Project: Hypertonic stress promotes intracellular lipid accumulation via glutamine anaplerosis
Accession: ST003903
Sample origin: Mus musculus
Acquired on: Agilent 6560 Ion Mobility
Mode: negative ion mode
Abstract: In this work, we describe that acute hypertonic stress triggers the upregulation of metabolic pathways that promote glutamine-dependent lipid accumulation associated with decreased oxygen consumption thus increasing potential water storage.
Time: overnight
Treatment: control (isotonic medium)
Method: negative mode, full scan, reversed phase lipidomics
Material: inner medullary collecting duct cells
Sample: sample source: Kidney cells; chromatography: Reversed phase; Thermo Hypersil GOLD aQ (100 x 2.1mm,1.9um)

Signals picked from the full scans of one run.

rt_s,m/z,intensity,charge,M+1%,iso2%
814,1468.081,1.2e4,1,91,-
815,772.553,2.4e4,1,53,-
815,1485.109,1.7e4,-,-,-
815,1110.035,1.5e4,1,76,-
816,1441.106,1.1e4,1,95,68
817,843.598,1.7e4,-,-,-
817,1514.110,1.1e4,1,74,-
817,622.525,8.5e3,-,-,-
818,746.540,2.4e4,-,-,-
818,820.557,1.7e4,-,-,-
818,1676.174,1.6e4,-,-,-
818,957.568,1.5e4,1,54,-
818,817.590,1.4e4,-,-,-
818,826.571,1.3e4,-,-,-
818,868.611,1.1e4,1,65,-
818,1450.877,8.4e3,1,94,-
818,692.663,8.2e3,-,-,-
818,185.028,7.7e3,-,-,-
820,853.637,1.4e4,1,61,-
820,1567.128,1.2e4,1,67,-
820,619.601,9.4e3,-,-,-
820,244.988,8.9e3,-,-,-
820,845.557,8.5e3,-,-,-
820,276.995,7.6e3,-,-,-
821,1578.112,1.1e4,1,104,-
821,1641.134,9.0e3,-,-,-
821,1577.150,7.8e3,-,-,-
822,1505.111,1.7e4,-,-,-
822,667.514,1.1e4,-,-,-
822,1643.187,1.1e4,1,65,-
823,1546.146,2.4e4,1,86,-
823,773.574,1.6e4,-,-,-
823,1554.140,1.6e4,1,96,66
823,591.571,1.4e4,-,-,-
823,1479.098,1.3e4,-,-,-
823,1572.157,1.2e4,1,80,-
823,689.644,1.2e4,-,-,-
823,611.028,7.9e3,-,-,-
823,791.045,7.6e3,-,-,-
824,455.016,8.3e3,-,-,-
824,487.016,8.1e3,-,-,-
824,605.585,7.7e3,-,-,-
824,415.014,7.7e3,-,-,-
825,908.601,1.8e4,1,56,-
825,1584.156,1.4e4,1,91,-
825,777.698,1.3e4,-,-,-
825,341.005,9.9e3,-,-,-
825,465.016,8.6e3,-,-,-
825,355.014,8.5e3,-,-,-
825,357.004,8.3e3,-,-,-
825,323.010,8.1e3,-,-,-
825,817.049,8.0e3,-,-,-
825,573.027,7.9e3,-,-,-
825,1582.147,7.9e3,-,-,-
825,431.009,7.8e3,-,-,-
825,423.011,7.8e3,-,-,-
825,543.025,7.7e3,-,-,-
826,1600.175,1.9e4,1,97,-
826,924.594,1.9e4,1,59,-
826,877.584,1.7e4,1,55,-
826,1626.198,1.5e4,1,94,54
826,581.526,1.2e4,-,-,-
826,1580.148,9.5e3,-,-,-
826,823.567,9.2e3,-,-,-
826,319.003,8.0e3,-,-,-
826,1652.211,7.9e3,1,94,-
826,851.050,7.8e3,-,-,-
826,677.037,7.7e3,-,-,-
826,605.030,7.7e3,-,-,-
827,798.532,9.7e3,-,-,-
827,733.673,9.3e3,-,-,-
827,837.605,8.4e3,-,-,-
828,1452.078,2.3e4,1,107,-
828,649.613,1.7e4,1,43,-
828,679.037,7.7e3,-,-,-
829,1480.110,2.4e4,1,82,-
829,1165.757,2.0e4,1,76,-
829,1433.097,1.7e4,1,65,-
829,1191.773,1.2e4,1,64,-
829,1119.751,8.8e3,-,-,-
829,537.488,8.4e3,-,-,-
830,826.592,2.1e4,-,-,-
830,906.617,1.1e4,-,-,-
830,1458.110,1.1e4,1,93,-
830,852.612,9.2e3,-,-,-
830,1581.148,8.3e3,-,-,-
830,932.637,7.9e3,-,-,-
831,903.598,1.7e4,1,63,-
831,862.561,1.4e4,-,-,-
832,1501.137,2.0e4,-,-,-
832,1516.103,1.9e4,1,92,65
832,779.705,1.1e4,1,59,-
832,1280.080,9.9e3,-,-,-
833,886.579,1.4e4,-,-,-
833,1527.148,1.0e4,-,-,-
833,624.557,9.2e3,-,-,-
834,679.623,1.3e4,-,-,-
834,715.536,1.1e4,-,-,-
834,631.603,1.1e4,-,-,-
834,1588.171,1.1e4,1,99,-
835,1431.094,2.4e4,1,89,-
835,1340.101,8.0e3,1,98,-
836,1420.106,2.4e4,1,74,-
836,564.536,2.4e4,1,49,-
836,1558.155,2.0e4,1,94,-
836,1493.095,1.4e4,-,-,-
836,1457.108,1.3e4,-,-,-
836,1320.083,1.1e4,1,87,-
837,1406.089,2.0e4,1,69,-
837,662.573,1.7e4,1,53,-
837,892.640,1.5e4,1,67,-
837,901.616,1.5e4,1,53,-
837,1584.180,1.4e4,1,94,-
837,1255.072,1.1e4,-,-,-
837,1610.197,9.3e3,1,93,-
837,1281.084,7.8e3,-,-,-
838,705.671,2.0e4,1,50,-
838,1540.153,1.8e4,-,-,-
838,695.548,8.3e3,-,-,-
839,759.564,1.1e4,-,-,-
839,747.687,1.1e4,-,-,-
839,692.662,8.3e3,-,-,-
839,785.579,7.8e3,-,-,-
840,854.624,1.8e4,1,65,-
840,1517.130,7.7e3,-,-,-
841,239.059,2.4e4,-,-,-
841,1422.122,1.9e4,1,80,-
841,635.626,1.7e4,-,-,-
841,1586.200,1.6e4,1,95,-
841,165.038,1.3e4,-,-,-
841,313.078,1.3e4,-,-,-
841,1628.209,1.0e4,1,86,-
841,1500.540,9.1e3,2,134,-
841,651.625,8.5e3,-,-,-
842,1576.184,2.1e4,1,95,-
842,1487.533,1.1e4,2,152,-
842,1475.032,8.8e3,-,-,-
843,1550.169,1.9e4,1,90,-
843,1342.120,9.0e3,1,89,-
844,1605.190,1.4e4,1,58,-
845,1481.155,2.1e4,1,105,65
845,763.690,9.6e3,-,-,-
846,731.631,1.2e4,-,-,-
846,1579.176,1.1e4,-,-,-
847,884.605,2.4e4,1,52,25
847,1469.136,8.3e3,-,-,-
848,735.684,1.7e4,1,56,-
849,1461.131,2.4e4,1,111,71
849,1487.148,2.0e4,1,125,86
849,1530.150,9.5e3,1,87,-
849,713.556,8.1e3,-,-,-
850,1296.081,1.4e4,1,100,52
850,1504.139,1.0e4,1,91,-
850,1556.156,8.1e3,1,99,-
851,813.606,2.1e4,-,-,-
851,1512.100,1.7e4,1,99,-
852,647.633,1.7e4,1,50,-
852,787.533,8.5e3,-,-,-
853,1588.217,1.1e4,1,98,-
854,1507.147,1.3e4,-,-,-
854,1600.149,1.2e4,1,109,-
855,1503.159,8.1e3,-,-,-
856,1630.232,2.3e4,1,87,54
856,757.585,9.6e3,-,-,-
856,1628.212,8.8e3,1,105,-
857,862.631,8.6e3,-,-,-
859,1576.161,2.3e4,1,104,-
859,1688.200,2.1e4,1,103,59
860,578.552,2.2e4,1,42,-
860,741.564,2.0e4,-,-,-
860,824.579,1.3e4,-,-,-
860,1412.163,9.3e3,1,83,-
861,676.589,8.0e3,-,-,-
862,1529.173,8.3e3,-,-,-
863,1452.892,2.3e4,1,75,38
863,1575.225,8.0e3,-,-,-
864,493.499,9.8e3,-,-,-
864,968.582,9.3e3,-,-,-
864,839.621,8.9e3,-,-,-
865,838.564,1.5e4,1,54,-
865,649.634,1.4e4,-,-,-
865,1672.240,1.4e4,1,99,59
865,1549.202,7.8e3,-,-,-
865,1530.185,7.8e3,-,-,-
866,871.619,2.4e4,-,-,-
866,923.647,1.5e4,1,62,-
866,705.666,8.8e3,-,-,-
867,897.632,2.0e4,1,49,-
868,622.580,1.2e4,-,-,-
868,775.584,1.1e4,-,-,-
868,649.613,1.0e4,-,-,-
868,779.707,9.2e3,-,-,-
868,1656.248,8.8e3,1,83,-
868,848.591,7.8e3,-,-,-
869,1584.191,1.4e4,1,105,-
869,864.574,1.3e4,-,-,-
869,286.997,9.8e3,-,-,-
869,375.004,9.2e3,-,-,-
869,417.011,8.9e3,-,-,-
869,333.009,8.6e3,-,-,-
